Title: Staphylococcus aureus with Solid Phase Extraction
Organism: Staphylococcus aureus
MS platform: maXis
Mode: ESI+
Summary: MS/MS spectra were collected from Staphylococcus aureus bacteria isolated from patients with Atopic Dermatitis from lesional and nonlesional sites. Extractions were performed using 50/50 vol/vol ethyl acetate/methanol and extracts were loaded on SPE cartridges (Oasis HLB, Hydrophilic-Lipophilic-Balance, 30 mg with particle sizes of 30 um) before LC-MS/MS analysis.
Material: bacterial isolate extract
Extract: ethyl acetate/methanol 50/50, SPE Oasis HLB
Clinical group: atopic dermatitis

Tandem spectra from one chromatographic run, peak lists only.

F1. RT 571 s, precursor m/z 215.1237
      mass    rel_int
=====================
  215.1233        100
  156.1404         10
  147.9493          8

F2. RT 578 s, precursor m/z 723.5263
      mass    rel_int
=====================
  686.4152          4
  663.4525          6
  553.5131         14
  552.5054         41
  552.4579          4
  552.3411          3
  551.5004        100
  551.2973          2
  496.2088          4
  420.1959          4
  328.2805          2
  327.2904         13
  327.0683          2
  299.2590          7
  272.9305          3
  253.2492          4
  235.2418          4
  225.2300          6
  218.0545          4
  165.1622          4
  164.8996          3
  133.9685          3
  123.1236          5
  123.1102          4
  119.9933          5
  111.1163          3
  109.0989          6
   95.0872          6

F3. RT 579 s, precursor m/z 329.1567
      mass    rel_int
=====================
  329.1559        100
  327.2774         13
  309.2686         42
  282.9005         16
  281.8958         12
  253.9056         17
  210.0449          5
  207.1091         17
   97.0646         23

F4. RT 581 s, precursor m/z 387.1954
      mass    rel_int
=====================
  387.1937        100
  385.2563         11
  385.2246          6
  367.2040         12
  341.1840          9
  328.2259         11
  283.1518         12

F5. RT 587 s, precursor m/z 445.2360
      mass    rel_int
=====================
  445.2369        100
  443.2232          8
  399.2051         11
  379.8329         13
  295.1986         13
  127.1484         17
   99.1127         28

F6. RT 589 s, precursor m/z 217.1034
      mass    rel_int
=====================
  217.1040        100
  159.9718         19
  159.9574         23

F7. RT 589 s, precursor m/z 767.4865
      mass    rel_int
=====================
  767.4784        100
  763.7351          3
  729.0069          7
  694.4598          3
  662.3736          9
  593.5809          4
  579.5630          3
  526.2600          7
  451.2197          9
  431.2548          5
  423.1944         12
  302.1623          6
  299.2184          6
  284.8009          7
  257.0223          5
  244.8690          6
  226.9466          8
  199.9725         20
  199.2140          2
  198.9731         41
   80.9500          7

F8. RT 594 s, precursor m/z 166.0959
      mass    rel_int
=====================
  166.0992        100
  148.0717          7
  125.0800          9
  124.0855         50

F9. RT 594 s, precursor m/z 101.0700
      mass    rel_int
=====================
  101.0704        100
   83.0857          3

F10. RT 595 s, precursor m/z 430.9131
      mass    rel_int
=====================
  362.9222         22
  309.0819          9
  294.9371         21
  292.9176         10
  290.0788          8
  268.0461          7
  245.0289         11
  229.2183          6
  226.9500        100
  226.8988         11
  158.9573          5
   90.9785         24
   90.9660         10

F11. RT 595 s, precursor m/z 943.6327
      mass    rel_int
=====================
  943.6312        100
  906.8205          9
  897.9690          8
  784.4563         11
  739.4271          7
  731.6807          7
  685.5937         15
  673.7953          7
  646.3696         15
  645.3337          7
  591.4727          7
  566.8782          7
  472.8962          7
  446.8925          7
  437.1931          8
  435.9496          9
  430.9284          9
  362.9346          9
  362.8561          7
  347.0405          9
  294.9356          9
  242.9320         15
  226.9504         22
  225.0155          9
  207.0033         10
  159.9655         10
  158.9579          7
   90.9769         10

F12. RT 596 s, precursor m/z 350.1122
      mass    rel_int
=====================
  325.9271          2
  311.0884         29
  310.0854         17
  309.3866          2
  309.0871        100
  292.0557          3
  281.8973          5
  270.0576         21
  270.0184          2
  269.0634          5
  269.0123          2
  268.0593         94
  253.0108          3
  251.0347          5
  245.0545          3
  238.0231          6
  237.8932          8
  230.0485          6
  230.0160          7
  229.9964          5
  229.0227         15
  228.2419          3
  214.0014          4
  213.0146          5
  212.0047          7
  210.9916          3
  210.0137          6
  144.9779          5

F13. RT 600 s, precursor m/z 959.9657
      mass    rel_int
=====================
  959.9678        100
  958.0139          5
  902.8568          2
  725.2952          4
  693.1544          7
  485.1141          4
  427.9950          2
  423.9415          5
  315.9683          3
  289.7943          2
  246.9157          4
